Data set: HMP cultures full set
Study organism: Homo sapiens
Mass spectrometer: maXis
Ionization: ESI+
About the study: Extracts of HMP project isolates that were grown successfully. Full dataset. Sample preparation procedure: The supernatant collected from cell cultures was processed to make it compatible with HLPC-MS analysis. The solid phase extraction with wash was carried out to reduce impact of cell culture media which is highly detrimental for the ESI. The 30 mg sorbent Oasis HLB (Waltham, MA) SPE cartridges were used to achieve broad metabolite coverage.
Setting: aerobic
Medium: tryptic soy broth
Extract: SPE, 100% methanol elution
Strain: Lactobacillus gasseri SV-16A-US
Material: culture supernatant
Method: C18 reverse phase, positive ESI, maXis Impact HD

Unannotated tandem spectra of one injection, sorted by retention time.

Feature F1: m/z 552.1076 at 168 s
[86.0473, 14]; [98.0056, 4]; [183.0571, 24]; [211.0391, 32]; [229.0411, 100]; [230.0434, 10]; [324.0693, 26]; [326.0473, 9]; [342.0730, 11]; [439.0766, 9]; [552.1076, 91]

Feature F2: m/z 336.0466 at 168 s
[86.0467, 50]; [98.0051, 10]; [102.9979, 4]; [120.0169, 100]; [121.0195, 9]; [125.9896, 8]; [132.0325, 37]; [167.0343, 5]; [171.0628, 31]; [183.0391, 18]; [195.0150, 11]; [199.0459, 14]; [217.0267, 7]; [245.0080, 5]; [279.0325, 5]; [294.0405, 7]; [296.0538, 18]; [314.0356, 6]

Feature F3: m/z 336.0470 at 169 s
[86.0477, 48]; [98.0034, 5]; [102.9962, 7]; [120.0167, 100]; [121.0208, 7]; [125.9896, 8]; [132.0327, 39]; [167.0342, 9]; [169.0484, 6]; [171.0629, 34]; [183.0390, 18]; [195.0166, 15]; [199.0477, 12]; [200.0508, 5]; [217.0246, 11]; [245.0055, 7]; [279.0354, 7]; [294.0375, 9]; [296.0518, 14]; [314.0367, 10]

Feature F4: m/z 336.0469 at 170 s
[85.9639, 4]; [86.0456, 33]; [87.0495, 6]; [98.0071, 13]; [120.0169, 100]; [125.9870, 8]; [132.0304, 29]; [166.0019, 6]; [167.0368, 6]; [169.0501, 4]; [171.0631, 24]; [172.0619, 5]; [183.0408, 13]; [195.0141, 10]; [197.0281, 5]; [199.0417, 15]; [210.0139, 7]; [212.0403, 5]; [217.0251, 6]; [279.0224, 6]; [294.0371, 7]; [296.0444, 9]; [297.0513, 5]; [308.9873, 4]; [314.0371, 8]; [334.0241, 4]

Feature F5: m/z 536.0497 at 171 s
[86.0471, 5]; [183.0244, 4]; [215.0342, 7]; [229.0418, 24]; [326.0495, 100]; [327.0522, 16]

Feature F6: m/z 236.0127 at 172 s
[120.0174, 89]; [121.0208, 6]; [166.0025, 100]; [167.0066, 11]; [190.0303, 6]

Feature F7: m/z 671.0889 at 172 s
[86.0468, 4]; [120.0164, 10]; [217.0256, 16]; [229.0422, 11]; [244.0076, 7]; [245.0083, 7]; [263.0097, 26]; [279.0320, 6]; [341.0166, 5]; [360.0172, 86]; [361.0199, 17]; [376.0396, 8]; [473.0471, 100]; [474.0486, 26]; [671.0840, 6]

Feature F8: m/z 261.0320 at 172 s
[86.0468, 35]; [91.0033, 12]; [102.9988, 4]; [106.9950, 6]; [112.9703, 14]; [116.0064, 6]; [120.0175, 100]; [120.9968, 5]; [136.0046, 6]; [143.9720, 4]; [170.0239, 6]; [179.0186, 6]; [188.0468, 18]; [216.0330, 12]; [233.0479, 24]; [234.0522, 6]; [261.0328, 80]

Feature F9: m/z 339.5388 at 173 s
[86.0475, 46]; [105.0151, 4]; [116.0087, 84]; [117.0106, 4]; [119.9943, 10]; [153.0191, 7]; [183.0006, 7]; [184.0076, 4]; [185.0141, 50]; [194.9968, 31]; [211.0315, 6]; [212.0132, 100]; [212.1437, 5]; [213.0201, 13]; [222.9764, 12]; [229.0406, 8]; [237.0000, 5]; [244.0140, 4]; [280.0456, 6]; [310.0758, 5]; [325.0411, 18]; [326.0433, 5]

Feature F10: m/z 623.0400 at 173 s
[211.9985, 17]; [229.0425, 100]; [230.0463, 12]; [281.0127, 16]; [308.9958, 7]; [326.0521, 4]; [395.0023, 16]; [440.0390, 14]; [606.0201, 24]; [607.0262, 8]

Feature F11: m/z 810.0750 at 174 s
[86.0469, 5]; [125.9888, 5]; [183.0579, 7]; [200.0388, 9]; [211.0384, 5]; [228.0225, 4]; [229.0396, 4]; [263.0110, 37]; [264.0147, 6]; [308.0510, 5]; [360.0178, 100]; [361.0200, 17]; [409.0480, 5]; [638.0388, 5]

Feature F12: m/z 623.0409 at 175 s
[116.0070, 13]; [120.0149, 14]; [155.0047, 7]; [166.9960, 7]; [183.0594, 8]; [211.9997, 22]; [213.0056, 5]; [215.0304, 6]; [217.0251, 10]; [229.0434, 100]; [230.0009, 12]; [230.0453, 14]; [245.0092, 13]; [263.0128, 5]; [281.0155, 13]; [308.9973, 9]; [326.0521, 9]; [327.0497, 6]; [344.0194, 10]; [356.9381, 9]; [357.9413, 12]; [360.0186, 6]; [383.0417, 8]; [395.0041, 10]; [399.0080, 5]; [440.0417, 6]; [606.0237, 10]; [607.0255, 5]

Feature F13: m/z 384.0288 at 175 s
[84.0322, 7]; [86.0469, 21]; [126.0260, 5]; [132.0339, 4]; [154.0078, 24]; [155.0081, 6]; [169.0523, 5]; [207.0090, 11]; [210.0293, 4]; [210.9889, 4]; [215.0331, 82]; [216.0350, 6]; [239.0228, 28]; [240.0205, 4]; [267.0047, 100]; [268.0070, 15]; [366.0274, 9]; [382.0023, 8]; [384.0250, 6]

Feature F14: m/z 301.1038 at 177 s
[84.0324, 50]; [85.0376, 3]; [86.0467, 3]; [95.0345, 4]; [116.0054, 4]; [129.0339, 22]; [130.0198, 38]; [137.0278, 3]; [144.0033, 2]; [147.0373, 25]; [148.0430, 3]; [155.0643, 10]; [165.9864, 3]; [168.9907, 2]; [175.0230, 7]; [186.0615, 3]; [195.9750, 3]; [201.1264, 3]; [224.9981, 3]; [231.0332, 3]; [238.1013, 8]; [239.1130, 5]; [246.9915, 2]; [280.9854, 3]; [281.2298, 3]; [283.0912, 4]; [284.3151, 3]; [301.1027, 100]

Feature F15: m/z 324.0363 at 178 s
[109.0153, 2]; [110.9952, 3]; [121.0157, 11]; [122.0171, 4]; [124.0027, 3]; [125.0466, 2]; [132.0130, 2]; [136.0340, 3]; [136.9996, 22]; [150.0062, 18]; [151.0100, 5]; [151.0455, 17]; [152.0103, 5]; [152.0487, 4]; [158.9815, 2]; [163.0016, 2]; [164.0073, 3]; [165.0545, 2]; [167.0355, 10]; [177.9873, 4]; [178.9786, 3]; [179.0281, 51]; [180.0321, 7]; [181.0363, 2]; [207.0105, 22]; [239.0228, 2]; [324.0373, 100]

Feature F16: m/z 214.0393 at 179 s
[84.0327, 3]; [86.0464, 5]; [95.0328, 3]; [98.9922, 4]; [108.0233, 8]; [112.0153, 3]; [113.0121, 3]; [118.0214, 4]; [123.0395, 4]; [124.0192, 3]; [126.0241, 5]; [126.0673, 11]; [127.0511, 4]; [133.0219, 2]; [136.9904, 3]; [150.0507, 6]; [150.0708, 4]; [151.0557, 3]; [154.0470, 4]; [156.0241, 3]; [168.0174, 3]; [168.0549, 44]; [172.0417, 3]; [187.0303, 6]; [195.9602, 6]; [196.0376, 3]; [196.9607, 3]; [214.0397, 100]

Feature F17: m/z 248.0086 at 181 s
[86.9949, 3]; [88.0281, 3]; [90.1074, 4]; [96.0309, 3]; [102.9992, 6]; [106.0294, 3]; [107.9945, 3]; [109.9989, 5]; [120.0170, 11]; [123.0263, 3]; [127.9950, 9]; [128.9992, 3]; [130.9780, 6]; [141.9730, 4]; [143.0071, 6]; [144.0074, 6]; [148.9839, 4]; [156.9880, 3]; [160.0312, 26]; [184.0191, 12]; [202.0252, 36]; [203.0240, 12]; [205.0356, 4]; [206.0161, 26]; [207.0203, 4]; [228.1244, 5]; [246.1247, 42]; [248.0093, 100]

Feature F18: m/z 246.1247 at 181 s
[79.0093, 2]; [84.9812, 1]; [86.0470, 1]; [88.0244, 2]; [102.0384, 2]; [103.0012, 1]; [103.0303, 1]; [106.0300, 10]; [120.0179, 2]; [131.0183, 1]; [144.0260, 2]; [153.9944, 1]; [160.0325, 9]; [172.0095, 1]; [184.1154, 2]; [185.0251, 1]; [199.0041, 2]; [199.0541, 1]; [202.0204, 4]; [202.1174, 2]; [206.0200, 1]; [218.0316, 2]; [228.1200, 5]; [229.1312, 1]; [229.9877, 2]; [240.9016, 1]; [241.9289, 1]; [246.1239, 100]

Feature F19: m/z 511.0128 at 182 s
[110.0352, 4]; [112.0512, 5]; [120.0161, 6]; [124.0169, 5]; [127.0288, 4]; [129.9988, 32]; [130.9997, 5]; [132.0385, 4]; [157.9995, 7]; [171.0654, 4]; [179.0225, 4]; [205.0006, 4]; [215.0381, 6]; [227.0078, 92]; [228.0106, 20]; [229.0020, 4]; [229.0458, 22]; [233.0399, 5]; [244.9901, 16]; [254.9900, 100]; [255.9944, 19]; [282.9720, 58]; [283.9724, 9]; [284.9861, 4]; [325.0159, 5]; [379.9877, 12]; [392.0055, 4]

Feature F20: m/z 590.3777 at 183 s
[83.9953, 11]; [86.0471, 53]; [120.0173, 20]; [132.9707, 15]; [141.0325, 21]; [150.9748, 45]; [157.0175, 9]; [183.0566, 10]; [183.9919, 13]; [200.0419, 84]; [201.0482, 14]; [201.9388, 10]; [219.0070, 15]; [228.0250, 14]; [229.0440, 26]; [230.0456, 16]; [236.0146, 29]; [237.0127, 14]; [264.0104, 33]; [265.0119, 17]; [272.9491, 11]; [272.9814, 10]; [326.0525, 100]; [381.9964, 10]; [482.3576, 13]; [514.7048, 53]; [515.0364, 23]; [515.3664, 18]

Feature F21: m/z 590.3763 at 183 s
[86.0493, 29]; [110.0126, 14]; [116.0083, 34]; [120.0147, 19]; [125.9909, 37]; [129.0036, 16]; [142.0354, 14]; [148.0373, 17]; [150.9739, 14]; [155.0380, 17]; [183.0658, 17]; [184.9974, 14]; [200.0405, 100]; [215.0403, 15]; [228.0271, 17]; [229.0456, 66]; [237.0263, 17]; [302.0247, 18]; [326.0536, 88]; [327.0570, 19]; [339.9842, 14]; [344.0222, 15]; [351.9703, 14]; [421.9994, 14]; [465.0467, 15]; [514.6992, 46]; [515.0466, 25]; [515.3662, 19]

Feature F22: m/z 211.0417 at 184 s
[86.0490, 15]; [98.0068, 5]; [114.0332, 11]; [125.0032, 7]; [125.9162, 3]; [127.0220, 2]; [133.9917, 4]; [137.0335, 3]; [138.9394, 6]; [139.0635, 4]; [151.0354, 3]; [153.9951, 11]; [164.0255, 6]; [183.0623, 6]; [184.0587, 4]; [192.0556, 4]; [205.9329, 4]; [211.0417, 100]

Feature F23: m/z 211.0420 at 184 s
[81.0240, 8]; [86.0479, 14]; [98.0068, 14]; [110.0122, 4]; [114.0306, 4]; [119.0001, 3]; [135.0162, 2]; [138.0582, 4]; [139.0638, 7]; [146.0248, 5]; [146.9249, 4]; [147.8654, 4]; [152.9829, 4]; [153.0913, 5]; [153.9974, 14]; [155.0246, 6]; [155.0796, 8]; [164.0617, 5]; [168.9607, 4]; [169.0352, 11]; [183.0561, 5]; [184.0664, 4]; [192.0643, 3]; [194.9599, 4]; [195.0205, 4]; [211.0425, 100]

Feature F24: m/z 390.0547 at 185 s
[86.0482, 8]; [105.0132, 5]; [115.0021, 4]; [116.0098, 10]; [120.0159, 10]; [132.0136, 28]; [159.0249, 5]; [188.0524, 75]; [189.0562, 11]; [231.0394, 8]; [245.0489, 23]; [273.0288, 39]; [274.0349, 6]; [277.0233, 100]; [278.0252, 14]; [390.0564, 78]

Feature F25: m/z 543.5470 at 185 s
[86.0471, 27]; [116.0108, 100]; [117.0087, 17]; [119.9928, 23]; [120.0183, 20]; [132.0359, 13]; [141.0322, 16]; [169.0421, 18]; [180.0166, 16]; [187.0156, 14]; [197.0357, 26]; [211.0464, 14]; [216.0379, 13]; [217.0274, 20]; [229.0418, 35]; [233.0073, 17]; [233.0287, 42]; [244.9894, 17]; [247.0467, 21]; [261.0190, 13]; [337.0051, 15]; [358.0157, 13]; [364.9860, 14]; [395.0726, 15]; [473.0579, 47]; [474.0580, 25]; [505.0140, 13]; [508.0428, 14]

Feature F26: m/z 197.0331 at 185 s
[97.0165, 2]; [98.0061, 7]; [99.8961, 3]; [124.0471, 14]; [136.9716, 4]; [141.0706, 6]; [152.9832, 4]; [153.9985, 12]; [154.8674, 5]; [158.0123, 7]; [164.9307, 8]; [169.0298, 4]; [169.0519, 12]; [170.0446, 4]; [172.9903, 5]; [182.9200, 9]; [190.8757, 7]; [197.0327, 100]

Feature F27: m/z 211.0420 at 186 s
[83.0132, 5]; [86.0489, 11]; [98.0101, 9]; [103.9989, 3]; [114.0305, 3]; [124.0282, 4]; [127.0210, 3]; [129.0243, 4]; [137.0014, 4]; [138.0564, 7]; [143.9254, 7]; [150.9724, 5]; [153.9994, 6]; [155.0751, 4]; [183.0596, 13]; [184.9801, 5]; [188.9881, 5]; [198.9289, 2]; [211.0421, 100]

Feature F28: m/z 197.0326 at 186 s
[98.0068, 7]; [104.9894, 5]; [122.0109, 5]; [130.8988, 5]; [141.0664, 4]; [152.0421, 5]; [153.9969, 11]; [169.0524, 8]; [197.0320, 100]

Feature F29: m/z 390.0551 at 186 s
[86.0482, 18]; [114.9989, 18]; [116.0117, 12]; [120.0207, 21]; [132.0290, 16]; [133.9766, 12]; [160.0332, 15]; [187.9794, 31]; [188.0495, 100]; [189.0375, 18]; [194.0518, 15]; [218.0673, 12]; [241.9876, 14]; [244.0502, 15]; [245.0466, 12]; [258.9616, 14]; [263.9823, 12]; [267.0233, 12]; [273.0312, 41]; [274.0390, 12]; [277.0207, 90]; [285.9245, 12]; [286.0308, 14]; [315.0234, 12]; [331.9962, 12]; [347.0322, 15]; [385.0807, 15]; [390.0518, 48]

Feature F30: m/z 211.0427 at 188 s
[84.9116, 2]; [86.0485, 12]; [87.0533, 4]; [94.0115, 2]; [98.0085, 13]; [113.0391, 2]; [114.0323, 5]; [116.0051, 2]; [123.0546, 3]; [128.0017, 3]; [136.0412, 2]; [137.0471, 2]; [138.0600, 2]; [143.9253, 4]; [147.0436, 2]; [149.0088, 3]; [149.9912, 3]; [155.0763, 3]; [164.0243, 10]; [167.0716, 2]; [182.0257, 7]; [183.0319, 3]; [183.0642, 3]; [184.0390, 2]; [187.9889, 3]; [192.0066, 2]; [194.9618, 3]; [211.0426, 100]

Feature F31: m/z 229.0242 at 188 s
[83.0027, 1]; [91.0005, 1]; [114.9949, 1]; [116.9980, 1]; [129.9984, 3]; [131.0047, 1]; [132.0139, 2]; [135.9929, 1]; [137.0028, 1]; [141.0350, 1]; [144.0100, 1]; [145.9902, 1]; [159.0120, 5]; [169.0130, 1]; [171.0060, 2]; [173.0245, 1]; [181.0090, 1]; [184.0331, 1]; [185.0193, 3]; [186.0280, 1]; [198.9891, 1]; [203.0470, 1]; [211.0070, 1]; [212.9978, 5]; [214.0070, 14]; [215.0069, 1]; [216.0144, 1]; [229.0244, 100]

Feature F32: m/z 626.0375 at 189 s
[116.0104, 16]; [159.9693, 14]; [177.9743, 65]; [178.9763, 6]; [183.0603, 45]; [184.0637, 5]; [187.9544, 16]; [205.9573, 54]; [206.9602, 14]; [211.0434, 60]; [212.0455, 6]; [229.0424, 10]; [255.0060, 5]; [273.0063, 100]; [274.0068, 17]; [300.9861, 53]; [301.9944, 6]; [326.0533, 83]; [327.0546, 14]; [360.0296, 4]; [397.9962, 74]; [399.0015, 17]; [399.9929, 4]; [483.0507, 4]; [511.0255, 14]; [626.0394, 5]

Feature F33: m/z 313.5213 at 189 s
[83.0416, 4]; [86.0491, 27]; [109.0421, 6]; [116.0106, 56]; [117.0139, 8]; [120.0198, 7]; [129.0380, 5]; [131.9855, 6]; [159.9709, 15]; [177.9740, 83]; [178.0185, 5]; [183.0585, 9]; [186.0042, 6]; [187.9547, 15]; [198.9921, 4]; [204.9759, 9]; [205.9564, 53]; [206.9577, 8]; [211.0491, 8]; [216.9702, 8]; [255.0068, 5]; [273.0047, 100]; [274.0112, 11]; [275.0079, 4]; [300.9891, 65]; [301.9898, 7]; [311.9817, 4]

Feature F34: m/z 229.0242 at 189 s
[80.9997, 1]; [130.0003, 2]; [132.0145, 1]; [135.9931, 1]; [137.0015, 1]; [159.0128, 4]; [171.0077, 1]; [185.0180, 2]; [186.0245, 1]; [198.9895, 1]; [213.0014, 4]; [214.0076, 19]; [215.0110, 2]; [229.0245, 100]

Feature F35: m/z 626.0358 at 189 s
[116.0097, 19]; [159.9707, 13]; [177.9750, 78]; [178.9770, 8]; [183.0601, 28]; [187.9539, 18]; [205.9567, 53]; [211.0435, 51]; [212.0443, 6]; [229.0457, 13]; [273.0050, 100]; [274.0068, 13]; [300.9889, 40]; [301.9913, 13]; [326.0543, 61]; [327.0564, 14]; [397.9940, 49]; [399.0050, 12]; [511.0217, 11]; [512.0293, 8]

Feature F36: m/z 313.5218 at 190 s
[81.0260, 5]; [86.0477, 33]; [99.0254, 8]; [114.0010, 5]; [116.0109, 100]; [131.9888, 7]; [139.0396, 5]; [155.9995, 5]; [159.9684, 10]; [160.9751, 7]; [161.9847, 5]; [171.0133, 7]; [177.9754, 50]; [178.9767, 10]; [183.0604, 7]; [186.9729, 7]; [187.9595, 19]; [204.9789, 14]; [205.9567, 62]; [215.0437, 6]; [220.9761, 5]; [226.9755, 8]; [242.9862, 6]; [273.0049, 97]; [274.0059, 12]; [277.0836, 12]; [300.9875, 93]; [301.9929, 10]

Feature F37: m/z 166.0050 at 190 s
[83.9987, 5]; [91.0046, 6]; [93.0178, 5]; [103.0016, 11]; [106.9921, 4]; [107.9883, 6]; [120.0193, 100]; [121.0227, 9]; [125.0080, 5]; [125.9240, 5]; [130.9830, 5]; [138.0659, 4]; [139.0583, 5]; [141.9641, 8]; [143.9221, 9]; [149.9924, 5]; [158.9633, 10]

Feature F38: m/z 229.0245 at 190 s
[81.0000, 1]; [86.0482, 2]; [91.0065, 2]; [95.0096, 1]; [129.9935, 1]; [132.0144, 1]; [135.9949, 2]; [136.9989, 2]; [151.0124, 1]; [159.0146, 6]; [171.0064, 1]; [181.0073, 2]; [185.0166, 2]; [186.0257, 1]; [198.9903, 1]; [212.9990, 4]; [214.0078, 20]; [215.0141, 4]; [229.0253, 100]

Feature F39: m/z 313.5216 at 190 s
[86.0524, 10]; [95.0345, 11]; [105.0159, 7]; [109.0389, 19]; [116.0100, 100]; [117.0036, 10]; [125.0689, 7]; [131.9892, 14]; [135.0125, 15]; [159.9637, 8]; [160.9718, 8]; [164.0724, 8]; [165.0067, 8]; [168.9899, 10]; [173.0323, 8]; [177.9771, 72]; [178.9677, 8]; [183.0574, 12]; [183.0836, 9]; [205.9538, 20]; [211.0440, 11]; [229.9859, 9]; [255.0055, 9]; [273.0053, 62]; [274.0083, 24]; [277.0764, 7]; [300.9858, 58]; [301.9833, 11]

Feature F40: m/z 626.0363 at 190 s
[116.0098, 15]; [131.9917, 5]; [159.9729, 22]; [177.9746, 60]; [180.0098, 4]; [183.0589, 40]; [184.0692, 4]; [187.9528, 7]; [205.9578, 45]; [206.9604, 8]; [211.0420, 57]; [212.0460, 10]; [215.0414, 5]; [229.0486, 12]; [273.0064, 100]; [274.0045, 13]; [300.9878, 56]; [302.0014, 10]; [326.0532, 58]; [327.0591, 17]; [397.9970, 41]; [398.9976, 8]; [508.9172, 4]; [511.0242, 8]; [512.0269, 5]

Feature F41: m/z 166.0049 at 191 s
[84.9125, 26]; [102.9200, 7]; [118.0125, 6]; [118.9827, 4]; [120.0187, 100]; [121.0219, 10]; [123.0372, 5]; [124.9716, 8]; [125.9208, 6]; [130.9766, 9]; [136.9677, 6]; [139.0153, 5]; [139.0571, 7]; [148.9868, 15]; [166.0052, 14]

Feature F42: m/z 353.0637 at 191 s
[83.9945, 15]; [110.0132, 13]; [116.0139, 14]; [121.0007, 22]; [129.0359, 10]; [176.0109, 13]; [190.9931, 10]; [204.9920, 12]; [234.9881, 10]; [249.9494, 14]; [251.9849, 10]; [255.9118, 10]; [259.0247, 10]; [268.9927, 17]; [281.9964, 10]; [283.9726, 13]; [284.3546, 12]; [288.9746, 8]; [293.0303, 12]; [293.0638, 11]; [328.8293, 9]; [332.9904, 10]; [339.0040, 14]; [341.9813, 14]; [350.7302, 12]; [350.9377, 10]; [351.0415, 33]; [353.0627, 100]

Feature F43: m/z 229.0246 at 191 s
[86.0488, 47]; [91.0070, 4]; [99.0293, 10]; [114.9954, 4]; [125.0090, 6]; [129.9995, 3]; [130.9918, 3]; [131.0044, 3]; [132.0362, 46]; [133.0414, 3]; [135.9915, 3]; [138.0254, 5]; [156.0055, 5]; [159.0130, 16]; [171.0125, 6]; [171.0562, 3]; [181.0064, 8]; [182.0130, 3]; [184.0072, 4]; [185.0160, 5]; [186.0239, 3]; [188.9776, 3]; [197.9804, 4]; [200.0080, 3]; [212.0275, 3]; [213.0011, 6]; [214.0039, 15]; [229.0245, 100]

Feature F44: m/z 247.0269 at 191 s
[79.0084, 5]; [91.0046, 5]; [105.0127, 7]; [116.0087, 11]; [117.0082, 19]; [119.0125, 6]; [130.0033, 8]; [131.0155, 5]; [132.0197, 4]; [148.0020, 6]; [157.0269, 6]; [170.9156, 5]; [174.0441, 100]; [175.0390, 19]; [176.0504, 5]; [200.8910, 6]; [202.9412, 6]; [219.0065, 5]; [219.0447, 75]; [220.0496, 24]; [247.0266, 50]

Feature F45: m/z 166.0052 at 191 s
[84.9125, 6]; [106.9872, 5]; [120.0184, 100]; [120.9673, 6]; [121.0241, 7]; [125.9205, 6]; [126.9488, 7]; [130.9364, 4]; [135.0206, 6]; [143.9279, 5]; [148.0043, 5]; [148.9486, 7]; [148.9824, 13]; [149.9862, 6]; [166.0027, 24]

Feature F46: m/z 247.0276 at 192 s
[112.9773, 5]; [119.0130, 5]; [120.0196, 4]; [174.0433, 68]; [175.0488, 5]; [219.0448, 100]; [220.0466, 14]; [247.0277, 40]

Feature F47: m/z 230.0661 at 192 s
[86.0492, 100]; [97.0473, 5]; [99.0248, 36]; [109.0420, 7]; [132.0343, 79]; [133.0431, 4]; [175.0326, 5]; [181.0085, 11]; [184.0811, 7]; [185.0855, 6]; [186.0843, 14]; [189.0217, 5]; [214.0113, 15]; [215.0038, 6]

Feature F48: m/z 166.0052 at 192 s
[79.0115, 7]; [84.9111, 22]; [95.8991, 4]; [102.9189, 5]; [103.0103, 7]; [106.9929, 4]; [109.0196, 4]; [118.9762, 7]; [120.0190, 100]; [121.0226, 7]; [134.9909, 6]; [149.9877, 4]; [152.9124, 4]; [161.9277, 7]; [163.0013, 7]; [166.0016, 12]

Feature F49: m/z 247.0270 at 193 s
[86.0484, 5]; [104.0004, 10]; [106.0321, 12]; [116.0139, 10]; [117.0078, 9]; [117.9991, 10]; [119.0102, 8]; [120.0195, 12]; [171.0027, 10]; [174.0226, 10]; [174.0450, 47]; [175.9586, 11]; [194.0230, 8]; [196.0273, 8]; [197.0330, 8]; [198.0377, 5]; [200.9951, 7]; [202.0303, 13]; [204.0022, 10]; [206.0429, 8]; [211.9897, 7]; [219.0130, 6]; [219.0464, 100]; [220.0449, 21]; [228.9797, 11]; [243.0538, 10]; [247.0251, 68]

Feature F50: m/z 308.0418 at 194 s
[84.0399, 13]; [86.0493, 9]; [97.0485, 9]; [97.9368, 8]; [106.9834, 8]; [117.9976, 9]; [118.9857, 15]; [135.9656, 9]; [136.0079, 100]; [146.9705, 12]; [149.0604, 9]; [164.9747, 57]; [165.9805, 12]; [166.9532, 8]; [181.9957, 79]; [183.0315, 8]; [214.8852, 9]; [236.7464, 10]; [242.0084, 15]; [243.0373, 9]; [248.9599, 12]; [259.9881, 8]; [261.8816, 11]; [262.9151, 8]; [275.9622, 11]; [277.3410, 13]; [295.8974, 9]; [306.0025, 13]

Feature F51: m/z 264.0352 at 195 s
[99.0292, 15]; [118.0057, 8]; [120.0195, 100]; [121.0239, 25]; [130.9844, 8]; [139.9812, 9]; [166.0054, 83]; [167.0088, 14]; [167.9969, 6]; [169.9801, 9]; [200.9283, 7]; [204.9485, 6]; [217.0445, 5]; [218.0513, 6]; [254.0373, 7]
